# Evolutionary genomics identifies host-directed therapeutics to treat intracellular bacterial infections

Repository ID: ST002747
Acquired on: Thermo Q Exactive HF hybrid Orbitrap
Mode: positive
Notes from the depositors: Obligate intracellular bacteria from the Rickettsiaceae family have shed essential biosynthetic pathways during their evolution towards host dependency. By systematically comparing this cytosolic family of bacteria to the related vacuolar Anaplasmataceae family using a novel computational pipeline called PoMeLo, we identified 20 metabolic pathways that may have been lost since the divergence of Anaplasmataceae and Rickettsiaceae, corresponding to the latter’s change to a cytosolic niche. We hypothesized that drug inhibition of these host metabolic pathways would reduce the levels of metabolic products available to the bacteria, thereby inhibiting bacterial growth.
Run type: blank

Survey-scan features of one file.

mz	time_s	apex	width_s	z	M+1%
177.1120	133	6.8e4	13	-	-
114.0913	133	9.1e5	4	-	-
107.0703	133	1.6e5	101	-	-
415.2111	134	6.4e4	12	-	-
88.0757	135	7.2e5	4	-	-
60.0446	135	1.1e6	6	-	-
146.0811	135	1.5e5	12	-	-
72.0444	135	1.4e5	59	-	-
213.0868	135	1.4e5	7	-	-
196.1556	135	1.3e5	21	-	-
192.1178	135	1.1e5	6	-	-
128.1433	135	7.8e4	7	-	-
196.1799	136	2.8e5	9	-	-
196.1187	136	1.3e5	41	-	-
234.2064	136	1.1e5	10	-	-
122.0812	136	9.9e4	10	-	-
170.1539	136	7.4e4	7	-	-
114.0913	136	9.1e5	3	-	-
114.0662	136	6.4e5	64	-	-
88.1121	136	5.8e5	24	-	-
128.0706	136	2.3e5	14	-	-
180.1019	136	1.7e5	8	-	-
316.2117	136	1.1e5	5	-	-
116.0818	136	8.6e4	22	-	-
126.1277	136	7.7e4	5	-	-
132.1019	137	1.0e6	5	-	-
88.0757	137	7.2e5	9	-	-
72.0808	137	5.8e5	7	-	-
206.1021	137	2.5e5	42	-	-
233.1656	137	1.1e5	23	-	-
168.0629	137	6.5e4	5	-	-
196.1589	137	2.9e5	42	-	-
116.1434	139	5.8e5	23	1	8
90.0550	139	4.4e5	58	-	-
196.1862	139	8.8e4	7	-	-
114.0913	139	8.9e5	8	-	-
196.2190	139	1.1e5	20	-	-
60.0446	140	1.1e6	4	-	-
132.1019	140	1.0e6	3	-	-
143.1066	140	8.9e4	8	-	-
196.1523	140	7.7e4	7	-	-
132.1019	141	1.1e6	8	-	-
111.0441	141	7.4e4	14	-	-
229.0609	141	7.2e4	6	-	-
336.3259	141	7.1e4	6	-	-
60.0446	142	1.1e6	2	-	-
143.1371	142	1.5e5	3	-	-
298.1860	142	1.0e5	15	-	-
219.1337	142	7.3e4	8	-	-
116.0706	143	8.2e5	8	-	-
110.0649	143	8.1e5	6	-	-
214.0330	143	1.1e5	5	-	-
77.0391	144	2.4e5	21	-	-
214.0303	144	1.2e5	7	-	-
214.1051	144	1.5e5	53	-	-
214.1012	145	3.6e5	60	-	-
379.2487	145	8.8e4	7	-	-
196.2221	145	7.6e4	7	-	-
139.1229	146	6.3e4	11	-	-
214.1495	147	8.8e4	10	-	-
110.0649	148	9.9e5	8	-	-
116.0706	148	8.6e5	6	-	-
218.2114	148	3.8e5	11	1	17
276.1188	148	1.5e5	9	-	-
150.0851	148	6.8e4	8	-	-
161.0920	148	2.5e5	18	-	-
60.0446	149	1.1e6	6	-	-
132.1019	150	1.0e6	7	-	-
112.1074	150	6.5e4	3	-	-
60.0446	150	9.1e5	2	-	-
88.0757	151	7.1e5	7	-	-
144.1382	151	3.2e5	9	-	-
114.0913	151	1.0e6	8	-	-
133.0971	151	9.3e4	13	-	-
214.0993	151	3.3e5	49	-	-
214.1118	151	7.3e4	9	-	-
211.1690	151	7.2e4	4	-	-
88.0757	152	7.1e5	2	-	-
150.1277	152	1.3e5	39	-	-
171.0762	152	7.4e4	3	-	-
196.1800	153	2.7e5	24	-	-
136.1120	153	2.0e5	9	-	-
235.1328	153	7.5e4	33	-	-
175.1885	153	7.0e4	9	-	-
214.1461	153	1.0e5	8	-	-
131.1561	153	8.3e4	5	-	-
178.1226	153	6.4e4	11	-	-
116.0706	154	7.3e5	15	-	-
77.0390	154	2.0e5	4	-	-
270.3154	154	7.8e4	7	-	-
235.1537	155	9.7e4	37	-	-
187.1440	155	8.2e5	10	1	14
174.1852	155	6.2e5	12	-	-
88.1121	155	5.6e5	4	-	-
420.3319	155	7.8e4	17	-	-
60.0639	155	6.4e4	11	-	-
252.1805	156	8.8e4	48	-	-
72.0808	156	5.0e5	3	-	-
423.2747	156	6.7e4	8	-	-
89.1154	157	6.5e4	8	-	-
102.0662	157	1.6e5	11	-	-
62.0368	157	1.1e5	17	-	-
196.2219	159	8.3e4	11	-	-
72.0808	159	5.7e5	9	1	8
196.1610	159	3.1e5	15	-	-
88.0757	159	7.1e5	6	-	-
88.1121	159	5.9e5	6	-	-
110.0649	161	8.7e5	9	-	-
77.0390	161	2.2e5	7	-	-
214.1442	161	1.0e5	11	-	-
130.0862	161	1.3e5	10	-	-
196.1588	162	2.8e5	22	-	-
60.0446	162	1.1e6	7	-	-
196.1555	163	1.1e5	4	-	-
197.1675	163	1.6e5	35	-	-
132.1019	164	1.1e6	8	-	-
196.1791	164	2.5e5	15	-	-
125.1073	164	3.9e5	9	-	-
108.0808	164	2.2e5	125	-	-
221.1382	164	6.9e4	33	-	-
274.1218	165	1.3e5	14	-	-
262.1092	165	7.5e4	14	-	-
214.1012	165	3.6e5	22	-	-
77.0390	165	2.6e5	3	-	-
214.0321	165	1.2e5	16	-	-
61.0379	166	1.0e5	6	-	-
196.1167	167	8.1e4	3	-	-
60.0446	167	1.1e6	6	-	-
114.0914	167	9.5e5	39	-	-
162.1487	167	1.1e5	9	-	-
156.1131	167	6.3e4	8	-	-
128.1433	168	9.4e4	11	-	-
77.0390	169	1.8e5	4	-	-
199.1884	169	9.0e5	352	-	-
182.1902	169	1.7e5	6	-	-
145.0971	169	6.9e4	7	-	-
88.0757	169	7.5e5	32	1	7
274.2739	169	3.5e5	5	1	18
196.1798	169	2.5e5	14	-	-
196.1551	169	1.2e5	7	-	-
196.2198	169	1.1e5	17	-	-
196.1867	169	9.9e4	13	-	-
110.0649	170	1.1e6	8	-	-
371.3154	170	9.7e4	18	-	-
132.1019	171	1.0e6	4	-	-
221.1534	171	6.9e4	5	-	-
196.1612	172	3.0e5	2	-	-
180.1383	172	1.9e5	7	1	19
197.1674	172	1.5e5	5	-	-
111.0682	173	1.0e5	16	-	-
77.0390	174	2.1e5	8	-	-
72.0808	174	6.3e5	10	-	-
123.0965	174	2.4e5	13	-	-
214.1443	174	8.9e4	7	-	-
196.2176	174	7.4e4	5	-	-
60.0446	175	1.0e6	4	-	-
142.1339	175	6.0e5	7	1	9
184.0906	177	6.6e4	17	-	-
110.0649	177	1.1e6	5	-	-
230.2476	177	1.2e5	4	-	-
202.1800	177	8.2e4	8	-	-
325.0403	177	6.6e4	14	-	-
100.1121	177	4.7e5	35	-	-
152.0706	177	6.9e4	6	-	-
422.1092	177	6.5e4	12	-	-
92.0369	178	6.7e5	121	-	-
146.1175	178	4.1e5	7	-	-
237.1959	178	9.1e4	30	-	-
200.1070	178	6.7e4	5	-	-
157.1335	178	8.1e4	7	-	-
103.1311	179	8.1e5	3	1	4
102.1315	179	8.6e4	8	-	-
172.1331	180	1.1e5	26	-	-
172.1695	180	8.0e4	9	-	-
60.0446	180	1.1e6	3	-	-
72.0808	180	6.4e5	16	-	-
196.1833	180	1.6e5	15	-	-
214.1052	180	1.2e5	16	-	-
102.1332	180	9.6e4	5	-	-
102.1243	180	9.4e4	2	-	-
214.0700	180	9.3e4	8	-	-
102.1322	181	8.2e4	2	-	-
214.1010	181	3.4e5	23	-	-
214.1476	181	1.2e5	28	-	-
246.2425	182	1.4e5	6	-	-
214.0337	182	1.0e5	7	-	-
120.0655	182	8.8e4	17	-	-
77.0390	182	2.0e5	5	-	-
214.0738	183	1.5e5	80	-	-
196.1554	183	1.2e5	14	-	-
100.1121	184	4.2e5	5	-	-
200.2007	185	8.9e4	41	-	-
536.1651	185	7.0e4	11	-	-
214.1120	185	6.8e4	7	-	-
196.1802	185	2.9e5	17	-	-
196.2213	185	1.0e5	5	-	-
214.1485	185	8.7e4	6	-	-
197.1676	186	1.4e5	13	-	-
296.2066	186	6.4e4	13	-	-
225.1155	186	1.7e5	18	-	-
